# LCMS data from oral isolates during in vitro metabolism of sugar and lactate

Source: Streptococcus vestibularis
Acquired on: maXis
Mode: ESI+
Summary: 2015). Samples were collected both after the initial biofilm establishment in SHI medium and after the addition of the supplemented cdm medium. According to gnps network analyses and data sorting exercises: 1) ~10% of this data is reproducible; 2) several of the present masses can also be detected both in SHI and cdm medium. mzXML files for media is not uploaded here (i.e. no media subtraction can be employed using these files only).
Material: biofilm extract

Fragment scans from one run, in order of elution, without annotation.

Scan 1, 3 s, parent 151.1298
**Dominant** 135.1031
**Intermediate** 75.0402; 120.0805; 122.0214; 128.0211; 129.0183; 132.0071; 134.0958; 136.1062; 151.1294
**Minor** 100.9577; 114.9347; 118.9658; 132.9726; 134.9698

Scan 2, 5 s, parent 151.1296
**Dominant** 135.1040
**Intermediate** 120.0806; 134.0954; 136.1067; 151.1286
**Minor** 93.0686; 104.0465; 117.0696; 118.0623; 119.0700; 121.0851; 122.0924; 131.9983

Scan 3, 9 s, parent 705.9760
**Dominant** 644.0114
**Intermediate** 184.0728; 270.9409; 410.7960; 473.8590; 506.9799; 533.3266; 539.8499; 571.9565; 579.4966; 582.8119; 594.2108; 597.8354; 600.9294; 602.0129; 615.9114; 623.0245; 645.0139; 646.1962; 647.0262; 667.9946; 705.9694

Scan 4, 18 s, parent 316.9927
**Dominant** 136.9309; 154.9402; 226.9611; 244.9691
**Intermediate** 97.0742; 98.9861; 118.9193; 131.0055; 150.0046; 172.9522; 180.9554; 183.0156; 188.9813; 190.9589; 198.9637; 228.9788; 246.9792; 262.9812; 277.2204; 281.9892
**Minor** 195.8914; 227.9695

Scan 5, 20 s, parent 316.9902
**Dominant** 136.9291; 154.9384; 244.9662
**Intermediate** 128.9869; 131.0015; 148.0027; 149.0238; 165.9641; 172.9539; 180.9557; 196.9499; 198.9586; 214.9636; 223.0569; 226.9592; 228.9747; 246.9788; 262.9753
**Minor** 174.9511; 190.9607; 213.9931; 315.1688

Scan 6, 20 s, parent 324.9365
**Dominant** 115.9547; 133.9651; 136.9309; 177.9920; 178.9733; 205.9844; 233.9816; 234.9093; 244.9705; 251.9900; 252.9127
**Intermediate** 102.9510; 116.9594; 134.9674; 151.9741; 154.9411; 172.9496; 189.9915; 204.9803; 207.9981; 232.9831; 253.0009

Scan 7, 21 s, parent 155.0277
**Dominant** 100.9891; 110.9730; 119.0171; 128.0221; 128.9850; 146.9949
**Intermediate** 96.0132; 101.9920; 102.9227; 104.9802; 110.0711; 112.9651; 118.9277; 120.9272; 122.9910; 128.0062; 136.9331; 137.1097; 138.0551; 148.0027; 148.9947; 150.9885

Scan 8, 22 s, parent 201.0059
**Dominant** 119.0165; 128.0220; 128.9859; 146.9950; 155.0278; 165.0069
**Intermediate** 98.9835; 100.9903; 101.0042; 105.0210; 110.0133; 110.9753; 113.0202; 132.0251; 141.0302; 155.0027; 156.0258; 157.0344; 173.0090; 191.0222; 199.0528; 201.0064

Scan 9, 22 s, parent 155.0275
**Dominant** 100.9928; 110.9743; 119.0168; 128.0204; 128.9855
**Intermediate** 87.0116; 101.0075; 105.0170; 109.0296; 110.0124; 110.0691; 114.9695; 118.9185; 120.0251; 121.1090; 125.0545; 129.0181; 136.9471; 138.0575; 139.0860; 145.0155; 146.9973

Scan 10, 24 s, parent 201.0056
**Dominant** 110.9737; 113.0195; 119.0162; 128.0220; 128.9837; 132.0256; 141.0291; 155.0271; 165.0022; 173.0108; 201.0082
**Intermediate** 104.9844; 105.0211; 110.0099; 128.0028; 136.9304; 139.0226; 145.0171; 146.9962; 155.0012; 174.9907; 191.0221

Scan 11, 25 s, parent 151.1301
**Dominant** 134.0953; 135.1031; 151.1302
**Intermediate** 118.0600; 120.0800; 136.1053
**Minor** 94.9971; 98.9855; 106.0670; 107.0438; 111.0044; 116.0317; 119.0139; 121.0849; 131.0265; 132.0037; 133.0320; 140.1466; 146.9938; 148.1118; 149.0215; 149.1235

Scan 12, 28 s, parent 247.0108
**Dominant** 156.9793; 174.9899; 193.0001
**Intermediate** 101.0276; 110.9761; 118.9678; 124.0085; 128.9866; 138.9687; 139.9723; 140.0406; 146.9958; 147.1204; 163.1432; 177.0185; 179.0153; 182.8515; 183.1126; 183.9951; 197.0044; 228.1357; 245.0568

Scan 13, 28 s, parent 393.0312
**Dominant** 156.9813; 174.9917; 275.0077; 293.0169
**Intermediate** 128.9955; 138.9696; 149.0249; 158.9532; 159.0862; 159.9836; 173.9602; 175.0355; 186.9214; 193.0034; 201.1208; 222.0713; 232.9585; 252.9251; 268.0590; 276.9270; 278.0562; 302.9261

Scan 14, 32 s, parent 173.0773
**Dominant** 173.0775
**Intermediate** 96.9939; 103.0602; 110.9766; 111.9753; 116.9899; 128.9842; 129.0227; 130.0011; 131.0744; 132.0034; 133.0069; 136.9302; 148.1312; 150.0144; 154.9317; 155.0804; 155.9863; 156.0485; 156.9822; 160.0517; 165.0068

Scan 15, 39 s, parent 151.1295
**Dominant** 134.0943; 135.1037; 151.1305
**Intermediate** 120.0807; 132.0005; 136.1055; 146.9967; 148.1119
**Minor** 94.0760; 108.0800; 109.0526; 110.0065; 122.0197; 122.0923; 124.9945; 128.9865; 129.0250; 132.0812; 136.9328; 141.9762; 142.9382; 149.1163

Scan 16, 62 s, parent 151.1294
**Dominant** 134.0978; 135.1033; 151.1309
**Intermediate** 111.0192; 120.0779; 132.0020; 132.0789; 136.1088
**Minor** 91.0546; 100.9936; 104.0059; 104.0526; 105.0579; 107.0541; 107.0747; 110.0086; 114.9944; 117.0674; 123.0331; 135.1454; 146.1156; 149.0216

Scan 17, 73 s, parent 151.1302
**Dominant** 134.0957; 135.1031; 151.1306
**Intermediate** 120.0829; 128.0165; 132.0025; 136.1055; 140.9891
**Minor** 105.0006; 107.0688; 110.0052; 110.9762; 121.0872; 122.0660; 130.0216; 137.1099; 148.1095

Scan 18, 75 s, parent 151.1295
**Dominant** 135.1033
**Intermediate** 134.0958; 136.1070; 151.1295
**Minor** 105.0681; 107.0525; 108.0769; 114.9688; 116.9297; 117.0588; 118.9201; 120.0791; 122.0572; 132.0036; 134.9419; 142.0664; 148.9997

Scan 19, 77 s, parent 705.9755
**Dominant** 644.0075
**Intermediate** 143.0454; 346.7352; 348.9437; 435.9572; 454.8519; 489.9184; 497.9373; 513.9315; 518.0091; 540.0349; 582.9224; 602.0281; 611.2922; 629.0398; 637.0667; 640.0792; 645.0042; 646.0242; 686.9796; 690.0031; 705.9747

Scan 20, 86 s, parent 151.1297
**Dominant** 134.0956; 135.1035
**Intermediate** 120.0804; 132.0021; 136.1068; 151.1297
**Minor** 91.0527; 103.9937; 110.0608; 117.0739; 118.9353; 119.0743; 123.0861; 124.0130; 128.0165; 133.0021; 134.1616; 135.1431; 137.1093; 137.9922; 147.0022; 149.0823

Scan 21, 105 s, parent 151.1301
**Dominant** 134.0956; 135.1031
**Intermediate** 110.9754; 120.0758; 124.0153; 126.0448; 132.0035; 135.0113; 151.1306
**Minor** 100.9937; 107.0686; 111.0087; 117.0524; 118.9658; 122.0660; 122.0935; 133.0735; 135.1524; 136.1058; 138.0600; 145.0135; 149.1213

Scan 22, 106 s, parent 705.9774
**Dominant** 644.0093; 645.0298
**Intermediate** 283.1572; 329.9592; 333.0283; 365.1281; 393.9619; 438.9709; 464.0501; 465.9384; 477.4400; 496.8810; 540.0073; 575.4985; 598.9358; 602.0391; 604.0217; 641.0917; 646.0193; 685.9681; 705.9781
**Minor** 327.0770

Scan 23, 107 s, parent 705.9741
**Dominant** 644.0099
**Intermediate** 233.0074; 270.9835; 345.9464; 370.9659; 432.9705; 439.2065; 448.8920; 518.0092; 570.9147; 602.0187; 622.0017; 622.0364; 645.0132; 689.9771; 705.9753
**Minor** 386.8015; 652.1036; 660.4088; 667.0486; 667.9845; 682.0850

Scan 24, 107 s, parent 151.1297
**Dominant** 134.0962; 135.1039
**Intermediate** 128.9822; 132.0023; 134.9489; 136.1085; 138.0553; 151.1295
**Minor** 91.0565; 104.0485; 105.0599; 107.0727; 110.9703; 116.9318; 117.0546; 120.0798; 121.0829; 122.0968; 128.0188; 136.9305; 137.1064; 138.9899

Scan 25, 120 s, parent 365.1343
**Dominant** 299.0919; 317.1025; 365.1338
**Intermediate** 129.0997; 142.9802; 161.0429; 215.0342; 216.9031; 219.1086; 235.0748; 253.0845; 272.0988; 278.9102; 282.0800; 289.1167; 313.9553; 320.0741; 323.1034; 335.0973; 339.2167; 343.1022; 363.2445

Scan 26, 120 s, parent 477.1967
**Dominant** 253.0812; 283.1038; 299.0926
**Intermediate** 128.8963; 259.1929; 272.1053; 273.9600; 280.1013; 282.0833; 296.0605; 296.9276; 298.0638; 298.9234; 317.0901; 359.2425; 364.8774; 389.1067; 413.1676; 423.0644; 436.9887; 437.0386; 452.4752

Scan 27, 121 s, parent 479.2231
**Dominant** 283.1053
**Intermediate** 198.1321; 237.1074; 273.0351; 275.7682; 284.1035; 285.1131; 295.1982; 299.0770; 300.0565; 301.1158; 314.0822; 318.0947; 320.8301; 346.1502; 364.0757; 389.0999; 394.6617; 406.1145; 420.8527; 433.6833; 460.5629

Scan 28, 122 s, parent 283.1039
**Dominant** 283.1046
**Intermediate** 162.9554; 177.1300; 184.0027; 195.0737; 197.0188; 223.0842; 228.0579; 229.0087; 281.1048
**Minor** 153.9673; 172.9619; 173.1373; 185.9074; 186.9326; 192.8784; 200.0135; 238.0041; 242.9172; 243.2492; 254.9871; 262.9262

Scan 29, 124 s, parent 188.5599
**Dominant** 168.0498; 177.0525
**Intermediate** 103.9532; 107.0493; 117.9551; 118.9637; 125.9869; 128.9641; 128.9864; 144.9825; 146.0542; 146.9960; 148.9902; 150.0342; 159.0452; 163.0616; 163.9427; 166.0620; 168.1458; 169.0322; 178.0530; 186.9614

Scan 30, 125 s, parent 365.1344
**Dominant** 365.1367
**Intermediate** 163.0215; 175.0095; 186.9354; 200.9181; 241.0844; 254.0673; 263.1005; 269.9135; 272.8708; 276.0724; 299.1368; 305.0768; 315.0990; 317.0840; 319.7404; 335.1858; 337.9131; 345.0699; 346.0715; 349.0668; 363.2901

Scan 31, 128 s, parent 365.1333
**Dominant** 365.1353
**Intermediate** 146.9372; 160.0393; 165.9722; 191.9232; 192.0473; 208.1990; 227.0882; 228.9785; 274.9723; 279.9015; 298.9922; 299.1002; 306.9456; 308.9363; 313.0320; 320.2066; 325.1616; 333.0467; 337.1927; 343.0911; 361.0214

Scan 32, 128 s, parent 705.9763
**Dominant** 644.0044
**Intermediate** 240.1057; 316.3401; 369.8668; 409.1039; 515.8014; 596.7999; 602.0182; 645.0129; 645.0220; 705.9760
**Minor** 211.1441; 377.0627; 385.1868; 503.0357; 517.0452; 535.1855; 536.9227; 595.8619; 649.2409; 663.2611; 699.0458

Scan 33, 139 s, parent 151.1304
**Dominant** 134.0966; 135.1034
**Intermediate** 120.0815; 132.0021; 136.1063; 151.1305
**Minor** 107.0728; 110.0109; 111.9776; 116.9308; 116.9772; 123.0112; 128.0211; 134.9421; 135.1410; 137.0564; 141.9835; 148.0370; 149.1159

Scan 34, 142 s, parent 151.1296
**Dominant** 134.0956; 135.1024; 151.1317
**Intermediate** 96.0847; 120.0814; 132.0040
**Minor** 98.8511; 106.0702; 110.0087; 110.9711; 122.0177; 125.9891; 132.0813; 134.9397; 136.1083; 139.0604

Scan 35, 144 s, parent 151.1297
**Dominant** 135.1033
**Intermediate** 106.0054; 115.0500; 120.0792; 134.0956; 136.1056; 151.1325
**Minor** 104.0526; 107.0666; 110.0082; 110.9794; 111.0088; 116.9922; 118.0645; 122.0550; 122.0946; 128.9867; 132.0010; 133.0082; 135.0391; 137.0829; 137.1123

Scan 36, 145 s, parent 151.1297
**Dominant** 134.0969; 135.1034; 151.1299
**Intermediate** 110.0087; 110.9750; 121.0829; 128.0211; 128.9867; 134.9975; 136.1073; 146.9927; 148.1127
**Minor** 100.9957; 104.0486; 112.9886; 119.0722; 120.0812; 131.9990; 136.8631; 137.0928

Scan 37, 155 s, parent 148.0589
**Dominant** 134.0953; 135.1042
**Intermediate** 88.0134; 98.9599; 100.9857; 102.0284; 106.0023; 110.9731; 114.9496; 120.0815; 124.0146; 126.9693; 126.9920; 128.9572; 130.9674; 132.0033; 134.0649; 135.1409; 136.1074; 141.0175; 145.9185
**Minor** 136.0261

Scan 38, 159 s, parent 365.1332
**Dominant** 365.1370
**Intermediate** 101.9520; 138.1209; 187.0387; 205.9050; 214.9612; 219.8440; 229.1472; 252.9160; 265.0376; 270.0376; 270.9017; 282.0298; 299.0885; 299.2124; 303.0597; 331.6715; 340.1556; 341.1033; 342.2326; 343.2167; 363.0207

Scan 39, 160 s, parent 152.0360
**Dominant** 135.1038; 150.1269
**Intermediate** 106.0640; 108.0677; 120.0819; 121.0761; 134.0949; 136.1073; 146.0459
**Minor** 88.0153; 105.0579; 116.9663; 122.0968; 123.0997; 132.0836; 132.9955; 138.0928

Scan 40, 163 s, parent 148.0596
**Dominant** 135.1034
**Intermediate** 94.0761; 106.0027; 120.0780; 124.0152; 132.0027; 134.0952; 134.9906
**Minor** 87.8884; 107.0049; 110.0609; 110.9753; 123.0642; 134.9397

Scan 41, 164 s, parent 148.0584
**Dominant** 135.1042
**Intermediate** 106.0021; 108.0781; 112.9548; 114.9668; 116.0148; 116.9707; 117.0525; 120.0864; 122.0155; 124.0110; 132.0011; 132.0676; 134.0974
**Minor** 123.0201; 136.1237; 137.0331; 137.0797; 142.0594

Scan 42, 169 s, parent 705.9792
**Dominant** 644.0093
**Intermediate** 199.1279; 222.9000; 253.0839; 388.1259; 397.1566; 457.1146; 461.8239; 462.8381; 468.8992; 484.3886; 517.9994; 582.0125; 601.9972; 614.2192; 640.4828; 645.0170; 649.2665; 659.9238; 669.2666; 670.8275; 705.9818

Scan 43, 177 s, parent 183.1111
**Dominant** 141.9600; 155.1174
**Intermediate** 97.9666; 101.9498; 111.9881; 112.1082; 113.9617; 118.9463; 127.0471; 127.1207; 139.9937; 147.0506; 148.9586; 152.9466; 156.1186; 159.0507; 161.0025; 163.9426; 167.0142; 168.0581; 181.1576; 183.1074

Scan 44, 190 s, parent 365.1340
**Dominant** 365.1355
**Intermediate** 106.0456; 114.9796; 120.0864; 143.1264; 159.0061; 162.0674; 208.9951; 250.0912; 264.0213; 273.0121; 288.1219; 294.0163; 299.1230; 305.1908; 311.0001; 329.9557; 341.2357; 343.6738; 355.2176; 363.1876; 363.2445

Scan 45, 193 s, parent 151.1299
**Dominant** 134.0961; 135.1028; 151.1301
**Intermediate** 109.0922; 110.0046; 112.0092; 119.0722; 120.0805; 132.0017; 136.1064
**Minor** 98.9620; 103.0522; 107.0872; 110.9800; 121.0873; 138.0952; 148.1107; 149.0582

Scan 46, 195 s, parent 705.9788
**Dominant** 644.0091
**Intermediate** 223.1020; 230.1062; 257.0888; 301.1088; 349.9633; 493.4888; 527.5881; 536.4476; 551.9119; 559.9457; 582.0005; 601.8029; 602.0157; 612.9420; 639.6113; 645.0146; 649.5298; 651.0269; 653.8025; 674.7504; 685.4055

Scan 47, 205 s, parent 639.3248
**Dominant** 416.2113; 496.7428; 496.7697; 497.2565; 585.2414; 639.3255
**Intermediate** 141.1003; 212.1025; 256.1261; 258.1399; 341.1402; 392.8728; 396.2053; 415.1837; 492.9234; 493.2415; 496.9259; 538.3580; 595.2919; 612.3052; 622.0370; 636.2739

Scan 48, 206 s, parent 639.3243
**Dominant** 173.0535; 496.7603; 497.2677; 612.3082; 639.3253
**Intermediate** 266.9723; 318.1209; 344.1352; 365.2235; 412.2347; 412.7291; 415.1747; 440.2524; 446.5300; 473.2316; 497.7497; 497.7957; 499.2621; 541.4562; 555.3002; 585.2331; 632.6845

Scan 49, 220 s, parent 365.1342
**Dominant** 365.1348
**Intermediate** 107.9704; 140.0714; 188.9187; 194.9930; 203.0591; 210.0033; 210.1013; 229.0959; 229.9310; 250.9353; 262.9777; 264.8885; 274.9226; 289.9930; 299.9219; 315.9613; 322.1610; 334.1988; 334.9014; 350.0935
**Minor** 342.9361

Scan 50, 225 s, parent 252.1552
**Dominant** 252.1561
**Intermediate** 111.0108; 193.0857; 212.9786; 214.0633; 225.0115; 234.1633; 235.0839; 250.0943
**Minor** 118.9050; 123.0398; 134.9767; 158.9960; 181.8949; 193.9436; 195.0486; 202.0216; 211.9633; 211.9879; 226.9262; 231.0127; 235.1663

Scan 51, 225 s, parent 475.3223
**Dominant** 475.3261
**Intermediate** 186.9380; 195.0569; 216.9499; 259.8307; 295.0853; 319.0963; 326.0521; 326.8252; 341.2466; 352.1260; 357.9572; 361.1158; 387.7764; 395.0530; 397.0532; 425.0478; 441.4639; 446.1891; 453.0382; 473.2659
**Minor** 198.1236

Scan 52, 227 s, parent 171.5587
**Dominant** 132.0025; 151.0438; 160.0506; 169.0561
**Intermediate** 103.0521; 112.0112; 120.0493; 121.0457; 121.0720; 124.0375; 128.0450; 129.0522; 130.9606; 138.0570; 142.0392; 146.0531; 150.0151; 153.0248; 159.0337; 161.0573; 162.0471; 168.9933

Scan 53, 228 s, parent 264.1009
**Dominant** 264.1000
**Intermediate** 99.9484; 120.0447; 137.0494; 146.0459; 149.0411; 158.1865; 162.0015; 172.1148; 178.0901; 186.1253; 189.9212; 190.0557; 195.0153; 199.0635; 209.0383; 213.0832; 219.0156; 224.0125; 227.0766; 255.9954; 256.0623

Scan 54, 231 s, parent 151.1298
**Dominant** 134.0961; 135.1037
**Intermediate** 120.0789; 136.1064; 151.1316
**Minor** 90.9768; 93.0673; 94.0607; 108.9966; 121.0873; 122.0924; 130.0195; 132.0055; 134.9397; 145.9690

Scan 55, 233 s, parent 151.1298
**Dominant** 134.0954; 135.1035
**Intermediate** 136.1071; 151.1277
**Minor** 105.0578; 106.0620; 107.0748; 113.9639; 116.9341; 119.0722; 120.0815; 121.0808; 123.0951; 128.0211; 128.9867; 130.0172; 132.0019; 132.0882; 133.0070; 134.1248; 148.0128; 149.0242

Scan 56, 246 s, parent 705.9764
**Dominant** 644.0059
**Intermediate** 143.0929; 357.2084; 375.4375; 396.9265; 417.1859; 423.2118; 465.6638; 472.2578; 476.5493; 480.4849; 506.1785; 509.9737; 555.6916; 571.4764; 572.9141; 575.5037; 611.8981; 618.5424; 644.9958; 684.1401; 693.7309

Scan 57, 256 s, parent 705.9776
**Dominant** 644.0118; 645.0155
**Intermediate** 238.1729; 300.1496; 346.8652; 355.3602; 361.4034; 390.4307; 415.9590; 418.9400; 438.8169; 453.9410; 473.1578; 498.0665; 518.0049; 533.3683; 585.9347; 589.9110; 602.0280; 635.8671; 650.4026; 661.0435

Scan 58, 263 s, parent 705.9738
**Dominant** 644.0090; 705.9669
**Intermediate** 118.0666; 158.9283; 187.0877; 291.9654; 396.9699; 401.9180; 472.8849; 500.8506; 508.8729; 540.0027; 573.7620; 576.9796; 582.4567; 598.4879; 601.0077; 622.9005; 627.8127; 644.9998; 646.0452; 657.9206

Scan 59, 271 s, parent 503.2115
**Dominant** 183.0893; 184.0740; 229.0956
**Intermediate** 103.0502; 130.0649; 156.0801; 157.0572; 168.0868; 199.1038; 212.0474; 230.0969; 253.9458; 283.1532; 328.1664; 331.1789; 339.0042; 342.9032; 410.9901; 418.3864; 440.3944; 459.8714; 503.2140

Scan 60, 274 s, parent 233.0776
**Dominant** 233.0773
**Intermediate** 97.9884; 100.9878; 101.9441; 110.9816; 119.9818; 156.8877; 156.9800; 166.0646; 183.9542; 191.1026; 194.0661; 202.1217; 211.0546; 228.9937
**Minor** 128.9823; 139.1474; 162.9707; 187.9272; 192.9416; 193.9940; 225.9441

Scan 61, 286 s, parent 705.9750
**Dominant** 644.0099
**Intermediate** 181.1040; 261.1093; 364.9306; 416.9546; 445.9372; 520.4085; 554.8428; 557.6732; 584.5530; 605.3582; 618.1663; 622.0220; 632.5844; 637.0622; 645.0032; 645.1349; 646.0111; 648.3741; 659.0036; 685.9738; 705.9799

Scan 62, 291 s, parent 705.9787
**Dominant** 644.0119
**Intermediate** 135.0022; 164.0675; 295.1094; 332.9342; 351.1857; 352.9371; 366.9256; 421.9600; 432.9584; 468.4123; 468.9120; 529.5605; 567.8522; 582.0009; 593.2900; 610.3386; 611.9130; 624.6108; 635.5211; 656.0214; 705.9892

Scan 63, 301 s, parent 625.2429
**Dominant** 622.0292; 623.0325
**Intermediate** 477.9889; 540.0026
**Minor** 125.9891; 245.9359; 269.9356; 274.9363; 287.9507; 290.9248; 291.9376; 309.9440; 329.9544; 351.9601; 393.9695; 413.9734; 415.9721; 455.9879; 457.9834; 475.9903; 541.0060; 558.0176
